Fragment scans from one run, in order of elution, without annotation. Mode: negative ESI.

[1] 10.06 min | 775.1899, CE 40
strong (>30%): 503.2420 267.2325 112.9841
medium (5-30%): 483.3802 456.0981 435.2513 294.1755 248.9624

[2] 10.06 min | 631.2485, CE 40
strong (>30%): 495.2766 290.9484 267.2338 221.2723 152.9946 112.9845
medium (5-30%): 222.9612 170.0127 154.9726 147.1003 123.9182 78.9579

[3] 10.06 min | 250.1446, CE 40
strong (>30%): 250.1442 113.9877 112.9843
medium (5-30%): 224.8518 214.0123 190.9917 140.9288 84.9136

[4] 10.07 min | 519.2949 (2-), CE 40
strong (>30%): 267.2327 217.9942
medium (5-30%): 771.3705 519.2977 435.2510 387.1616 268.2359 250.9620 217.9688 178.9627 167.0100 152.9946 110.9836 78.9577

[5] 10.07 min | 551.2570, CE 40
strong (>30%): 483.2715 255.2323 152.9945 78.9581
medium (5-30%): 506.2110 493.3105 483.3408 381.3054 296.2676 295.2620 267.2314 253.2161 94.9856

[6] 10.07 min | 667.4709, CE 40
strong (>30%): 217.9311 217.9046 130.9427 115.9194
medium (5-30%): 239.9561 186.0108 100.9323 98.0461

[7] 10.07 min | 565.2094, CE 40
strong (>30%): 519.2061 387.1608 268.9749 217.9400 217.8992 167.0104 164.9267 78.9577
medium (5-30%): 515.5176 269.2408 267.2318 224.8494 152.9947 110.9838

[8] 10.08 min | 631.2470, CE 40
strong (>30%): 495.2784 290.9495 267.2332 224.8620 154.9728 152.9949 112.9844 78.9578
medium (5-30%): 587.9834 475.4084 355.9323 222.9602 125.0219 85.9757

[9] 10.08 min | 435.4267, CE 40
strong (>30%): 267.2331
medium (5-30%): 268.2361
weak (<5%): 185.0209 110.9838 78.9577

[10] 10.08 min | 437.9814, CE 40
strong (>30%): 269.2393 268.2363 267.2328
medium (5-30%): 270.2416 78.9578
weak (<5%): 218.7531 185.0208 167.0108 110.9840

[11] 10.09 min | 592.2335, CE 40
strong (>30%): 592.2377 267.2332 218.1253 152.9946 78.9578
medium (5-30%): 295.2646 279.2331 235.9182 218.0998 196.8946 179.8917 178.8837 141.9595 115.9195

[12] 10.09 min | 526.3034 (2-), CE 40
strong (>30%): 526.3049 295.2638 267.2328 152.9950
medium (5-30%): 785.3842 757.3478 694.5712 603.3411 457.9241 387.1779 303.4668 296.2682 196.0383 78.9576

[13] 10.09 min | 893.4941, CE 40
strong (>30%): 435.2509 267.2326
medium (5-30%): 893.4941 78.9578
weak (<5%): 436.2566 435.3153 268.2361 185.0213 110.9839

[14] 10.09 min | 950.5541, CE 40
strong (>30%): 492.3103 295.2640 267.2328
medium (5-30%): 950.5519 435.2508 196.0374 140.0106 78.9578
weak (<5%): 501.0073 493.3135 296.2674 295.2258 268.2367 152.9956

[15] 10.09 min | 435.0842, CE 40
strong (>30%): 267.2331
weak (<5%): 268.2350 185.0211 110.9840 78.9578

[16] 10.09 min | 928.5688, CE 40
strong (>30%): 492.3091 435.2514 295.2638 267.2329
medium (5-30%): 196.0368 112.9845 78.9577
weak (<5%): 493.3113 296.2663 295.2254 214.0481 152.9943 140.0106 110.9840

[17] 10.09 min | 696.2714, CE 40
strong (>30%): 492.3094 295.2640
medium (5-30%): 560.2960 196.0372 140.0107 112.9842 78.9578
weak (<5%): 603.1818 182.0526 152.9947 100.0189

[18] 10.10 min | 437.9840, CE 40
strong (>30%): 269.2393 268.2364 267.2328
medium (5-30%): 270.2416
weak (<5%): 218.7664 185.0215 110.9840 78.9578

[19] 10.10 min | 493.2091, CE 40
strong (>30%): 296.2674 295.2639
medium (5-30%): 196.0370 140.0106 78.9578
weak (<5%): 267.2327 214.0478 197.0411 152.9947

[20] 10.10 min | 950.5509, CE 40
strong (>30%): 492.3091 295.2637 267.2327
medium (5-30%): 950.5557 435.2507 218.7496 196.0372 140.0112 78.9577
weak (<5%): 493.3120 296.2679 214.0486 185.0217 152.9944

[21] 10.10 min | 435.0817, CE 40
strong (>30%): 267.2332
weak (<5%): 185.0216 110.9840 78.9578

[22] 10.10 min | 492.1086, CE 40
strong (>30%): 295.2641
medium (5-30%): 196.0373 140.0107 78.9578
weak (<5%): 296.2673

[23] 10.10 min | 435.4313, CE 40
strong (>30%): 267.2332
medium (5-30%): 268.2361
weak (<5%): 185.0211 110.9840 78.9578

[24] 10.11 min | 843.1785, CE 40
strong (>30%): 503.2390 267.2332 112.9845
medium (5-30%): 562.0394 525.2310 435.2563 295.7958 278.2773 268.0894 248.9591 180.9725 156.9129

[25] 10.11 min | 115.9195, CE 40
strong (>30%): 115.9197
medium (5-30%): 99.9246
weak (<5%): 100.9248

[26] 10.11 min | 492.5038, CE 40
strong (>30%): 295.2641
medium (5-30%): 196.0373 78.9578
weak (<5%): 296.2665 214.0480 140.0108

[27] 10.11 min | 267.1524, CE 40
strong (>30%): 218.0681

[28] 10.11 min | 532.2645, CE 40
strong (>30%): 464.2805 267.2329 218.0692
medium (5-30%): 430.2844 416.4971 218.0957 152.9953 134.0554 78.9580 63.0185

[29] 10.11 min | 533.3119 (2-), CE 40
strong (>30%): 295.2644 268.2365 267.2331 152.9944 78.9578
medium (5-30%): 968.2892 533.3152 465.2809 386.7301 328.9030 303.4395 142.5814 131.7267 90.9325

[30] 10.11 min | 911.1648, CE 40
strong (>30%): 503.2432 267.2330 248.9606 112.9842
medium (5-30%): 714.1481 639.2136 571.2300 435.2527 268.2425 224.8653 180.9732

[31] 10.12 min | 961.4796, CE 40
strong (>30%): 435.2509 267.2326
medium (5-30%): 893.4980 503.2401 218.7600 78.9579
weak (<5%): 536.4411 268.2387 267.2653 218.7852 183.0272 167.0101 110.9840 76.0977

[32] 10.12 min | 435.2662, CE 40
strong (>30%): 267.2333
weak (<5%): 268.2362 185.0210 110.9838 78.9578

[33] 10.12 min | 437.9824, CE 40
strong (>30%): 269.2393 268.2364 267.2328
medium (5-30%): 270.2423
weak (<5%): 187.0251 185.0210 110.9840 78.9578

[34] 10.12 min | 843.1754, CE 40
strong (>30%): 503.2397 267.2325 112.9842
medium (5-30%): 694.0526 571.2270 435.2536 336.6646 248.9595 180.9727 167.0094 128.9707

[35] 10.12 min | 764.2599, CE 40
strong (>30%): 560.2983 492.3095 295.2634 217.8261 112.9843
medium (5-30%): 436.9011 296.2658 196.0373 150.0101 78.9578 61.9253

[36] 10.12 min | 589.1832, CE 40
strong (>30%): 248.9602 112.9844
medium (5-30%): 316.9477 218.1470 180.9724 130.9431 115.9194 100.9324
weak (<5%): 384.9360 248.9894

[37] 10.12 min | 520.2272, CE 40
strong (>30%): 267.2325 248.9591 112.9843
medium (5-30%): 520.2254 435.2540 316.9493 268.2379 218.7480 218.1707 218.1367 180.9723 152.9952 78.9580 61.9870

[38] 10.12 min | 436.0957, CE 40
strong (>30%): 268.2364 267.2332
weak (<5%): 185.0212 110.9840 78.9578

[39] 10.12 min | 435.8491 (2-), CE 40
strong (>30%): 267.2331
medium (5-30%): 268.2363
weak (<5%): 185.0213 110.9839 78.9577

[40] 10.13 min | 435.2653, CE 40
strong (>30%): 267.2332
medium (5-30%): 268.2362
weak (<5%): 185.0214 110.9840 78.9578

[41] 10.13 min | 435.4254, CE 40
strong (>30%): 267.2339
medium (5-30%): 268.2363
weak (<5%): 185.0212 110.9841 78.9578

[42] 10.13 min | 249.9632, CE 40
strong (>30%): 113.9878 112.9845
medium (5-30%): 221.2625 214.2174 79.9561 52.9148

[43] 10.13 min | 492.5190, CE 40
strong (>30%): 295.2643
medium (5-30%): 196.0374 78.9578
weak (<5%): 296.2673 267.2327 218.0765 152.9948 140.0106

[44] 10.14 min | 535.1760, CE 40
strong (>30%): 535.1759 491.1905 196.8944 152.9949 78.9579
medium (5-30%): 515.0198 339.0382 267.2317 193.9076 178.8832 167.0106 110.9836

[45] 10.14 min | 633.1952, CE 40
strong (>30%): 255.2328 227.2012
medium (5-30%): 519.2050 218.2226 167.0107 110.9842 78.9579
weak (<5%): 587.1908 423.2513 397.1908 387.1644 227.1633 164.9258 146.9602

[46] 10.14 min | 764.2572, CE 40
strong (>30%): 560.2961 492.3078 295.2638 112.9844
medium (5-30%): 604.8150 569.4066 415.0766 294.1982 224.8570 196.0385 78.9578 68.8864

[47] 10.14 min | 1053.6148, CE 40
strong (>30%): 1053.6183 152.9948 78.9578
medium (5-30%): 588.3348 560.2969 295.2639 267.2325 219.8416 219.8145
weak (<5%): 713.2762 458.0183 95.0769

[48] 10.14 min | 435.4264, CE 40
strong (>30%): 267.2332
medium (5-30%): 268.2359
weak (<5%): 185.0208 110.9840 78.9577

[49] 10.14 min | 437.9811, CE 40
strong (>30%): 269.2393 268.2363 267.2330
medium (5-30%): 270.2423 78.9578
weak (<5%): 185.0211 110.9841

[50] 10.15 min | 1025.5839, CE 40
strong (>30%): 1025.5864 267.2326 152.9946 78.9578
medium (5-30%): 560.2988 218.9787 218.9528 96.9685
weak (<5%): 840.2150 603.3376 477.9844 463.7113 449.7581 150.9791

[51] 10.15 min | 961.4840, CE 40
strong (>30%): 435.2501 267.2329
medium (5-30%): 893.5048 503.2397 267.2654
weak (<5%): 268.2354 185.0221 97.9124 78.9578

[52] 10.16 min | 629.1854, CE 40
strong (>30%): 493.3094 493.2087 267.2332 102.9554
medium (5-30%): 478.9375 435.2555 389.7198 296.2682 255.9301 236.8303 79.9285

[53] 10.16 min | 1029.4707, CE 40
strong (>30%): 435.2508 267.2326
medium (5-30%): 893.4929 503.2380 268.2336 78.9578

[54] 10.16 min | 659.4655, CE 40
strong (>30%): 253.2172
medium (5-30%): 659.4601 639.0724 433.4176 255.2327 248.9597 224.8523 116.1315 112.9843 89.9078 78.9578 64.9808

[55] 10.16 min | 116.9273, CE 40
strong (>30%): 116.9276
medium (5-30%): 99.9246
weak (<5%): 100.9247

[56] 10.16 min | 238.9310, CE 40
strong (>30%): 223.0276 217.8455 102.9556
medium (5-30%): 91.0208 74.9894
weak (<5%): 192.7699 190.9930 149.0100 112.9847 96.8983 58.0733

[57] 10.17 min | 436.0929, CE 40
strong (>30%): 268.2364 267.2332
weak (<5%): 185.0212 110.9839 78.9578

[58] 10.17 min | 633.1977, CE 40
strong (>30%): 255.2327 227.2011
medium (5-30%): 519.2072 110.9841 78.9577
weak (<5%): 423.2536 387.1621 224.8562 167.0106 164.9262

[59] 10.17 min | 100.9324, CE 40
strong (>30%): 100.9323
weak (<5%): 85.9996

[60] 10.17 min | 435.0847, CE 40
strong (>30%): 267.2331
weak (<5%): 185.0214 110.9841 78.9577

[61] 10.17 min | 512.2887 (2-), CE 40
strong (>30%): 267.2328 152.9947
medium (5-30%): 757.3446 512.2880 268.2357 218.9897 78.9578
weak (<5%): 697.2634 603.3438 387.1754 382.5852 267.2653 108.9432 104.9527

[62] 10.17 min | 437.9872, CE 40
strong (>30%): 269.2393 268.2364 267.2329
medium (5-30%): 270.2425 78.9577
weak (<5%): 218.7600 185.0209 110.9841

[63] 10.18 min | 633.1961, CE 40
strong (>30%): 255.2328 227.2011
medium (5-30%): 167.0106 110.9838 78.9578
weak (<5%): 519.2062 423.2539 218.7585 164.9267

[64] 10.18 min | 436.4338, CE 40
strong (>30%): 268.2365
medium (5-30%): 267.2329
weak (<5%): 269.2392 185.0213 110.9839 78.9577

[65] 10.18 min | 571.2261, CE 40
strong (>30%): 435.2513 267.2328
medium (5-30%): 503.2384
weak (<5%): 436.2565 268.2350 185.0210 167.0101 112.9845 110.9839 78.9577

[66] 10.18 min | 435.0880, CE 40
strong (>30%): 267.2330
weak (<5%): 268.2366 218.2216 185.0213 110.9839 78.9577

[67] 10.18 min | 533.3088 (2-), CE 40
strong (>30%): 295.2637 268.2362 267.2325 218.7244 152.9946 78.9577
medium (5-30%): 799.3921 771.3745 626.1619 533.3157 465.2842 296.2657 218.6976 192.9277

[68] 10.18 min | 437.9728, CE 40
strong (>30%): 269.2393 268.2364 267.2328
medium (5-30%): 270.2424 78.9578
weak (<5%): 220.9261 187.0255 185.0205 110.9841

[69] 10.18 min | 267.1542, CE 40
strong (>30%): 218.7489

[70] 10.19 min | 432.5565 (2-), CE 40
strong (>30%): 657.9389 612.4592 402.0015 221.8327 170.8972 76.2463 63.8238 60.5973

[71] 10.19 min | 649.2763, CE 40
strong (>30%): 171.0052 152.9950 78.9578
medium (5-30%): 649.2783 474.1142 421.2399 410.6573 405.4282 267.2318 240.9295 177.9771 104.9519 96.9680

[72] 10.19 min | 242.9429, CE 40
strong (>30%): 174.9552 146.9601
medium (5-30%): 118.9649
weak (<5%): 218.7591 202.9918 160.9754 92.9944

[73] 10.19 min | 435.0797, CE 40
strong (>30%): 267.2331
weak (<5%): 217.9510 185.0211 110.9841 78.9577

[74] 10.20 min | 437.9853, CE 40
strong (>30%): 269.2393 268.2364 267.2329
medium (5-30%): 270.2421 218.0720 78.9578
weak (<5%): 185.0215 110.9841

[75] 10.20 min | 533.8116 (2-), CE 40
strong (>30%): 295.2638 268.2362 267.2332 152.9948 78.9577
medium (5-30%): 833.0533 799.3926 771.3616 465.2818 296.2659 224.8604 218.0922 218.0509 213.2872

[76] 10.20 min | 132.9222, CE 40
strong (>30%): 115.9195
medium (5-30%): 132.9223 117.9174 116.9194
weak (<5%): 100.9323

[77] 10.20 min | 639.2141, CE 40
strong (>30%): 435.2512 267.2328
medium (5-30%): 503.2380 112.9843
weak (<5%): 435.3158 335.2218 268.2366 218.7551 185.0208 167.0106 110.9841 78.9577

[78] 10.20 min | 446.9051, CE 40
strong (>30%): 242.9431 218.1743 174.9551 146.9603
medium (5-30%): 310.9319 279.2319 118.9651
weak (<5%): 341.9916 107.9989

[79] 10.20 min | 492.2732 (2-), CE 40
strong (>30%): 295.2638
medium (5-30%): 267.2327 196.0370 78.9578
weak (<5%): 227.2020 218.7087 152.9947 140.0106

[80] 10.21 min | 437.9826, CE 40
strong (>30%): 269.2393 268.2363 267.2328
medium (5-30%): 270.2426 218.9728 78.9578
weak (<5%): 110.9839

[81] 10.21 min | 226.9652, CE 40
strong (>30%): 158.9777 130.9823
medium (5-30%): 221.8173 218.7687 218.7464 178.9917 162.9981 142.9911 114.9873 102.9872 92.9944 86.9925
weak (<5%): 159.0057 70.9977

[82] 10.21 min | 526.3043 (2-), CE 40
strong (>30%): 526.3055 295.2640 267.2328 218.7205 152.9948
medium (5-30%): 785.3842 757.3517 296.2693 268.2375 78.9578
weak (<5%): 631.3757 303.4411 204.3177 102.5429

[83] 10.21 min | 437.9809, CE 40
strong (>30%): 269.2392 268.2363 267.2327
medium (5-30%): 270.2425 78.9577
weak (<5%): 185.0213 110.9838

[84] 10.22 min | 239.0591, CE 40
strong (>30%): 223.0278 102.9556
medium (5-30%): 217.8658 217.8387 112.9846 91.0210 74.9897
weak (<5%): 224.0289 223.0025 218.9871 206.9987 190.9920 93.0002 64.0830

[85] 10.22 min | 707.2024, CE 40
strong (>30%): 503.2385 267.2328 112.9843
medium (5-30%): 435.2506
weak (<5%): 593.2297 572.4092 345.0353 268.2364 200.0077 180.9716 110.9837 78.9582 61.0050

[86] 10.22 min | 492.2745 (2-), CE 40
strong (>30%): 295.2639
medium (5-30%): 267.2329 218.1546 196.0372 152.9949 78.9579
weak (<5%): 424.2547 296.2677 256.2368 227.2022 140.0104

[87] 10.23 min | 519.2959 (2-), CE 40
strong (>30%): 267.2326 152.9945 78.9579
medium (5-30%): 771.3605 519.3018 394.1838 387.1641 334.9896 220.1419 220.1146 167.0109 134.0463 110.9838 110.9743

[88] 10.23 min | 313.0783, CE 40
strong (>30%): 91.0209 74.9895
medium (5-30%): 293.0019 272.9970 267.2323 252.9905 224.8691 224.8472 220.1453 220.0965 122.8644 115.9197 92.9999 85.0253

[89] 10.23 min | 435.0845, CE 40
strong (>30%): 267.2330
weak (<5%): 185.0211 110.9839 78.9578

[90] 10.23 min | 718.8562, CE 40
strong (>30%): 219.1060 219.0781 174.9548 146.9598
medium (5-30%): 568.3311 378.9199 310.9313 242.9423 124.8933 90.0491 76.0892

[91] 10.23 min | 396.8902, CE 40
strong (>30%): 228.2046 227.2011 192.9283 90.9323
medium (5-30%): 260.9167 219.0984 219.0612 219.0302 218.7567 183.9880 146.9225 115.9191 110.9847 100.9318

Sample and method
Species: Edwardsiella tarda
MS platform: Agilent 6470A
Strain: ATCC 15947
Treatment: exogenous L-arginine
Time: 5 h
Material: Bacterial cells
Medium: M9 minimal medium
Sample: sample source: Wild-type
Title: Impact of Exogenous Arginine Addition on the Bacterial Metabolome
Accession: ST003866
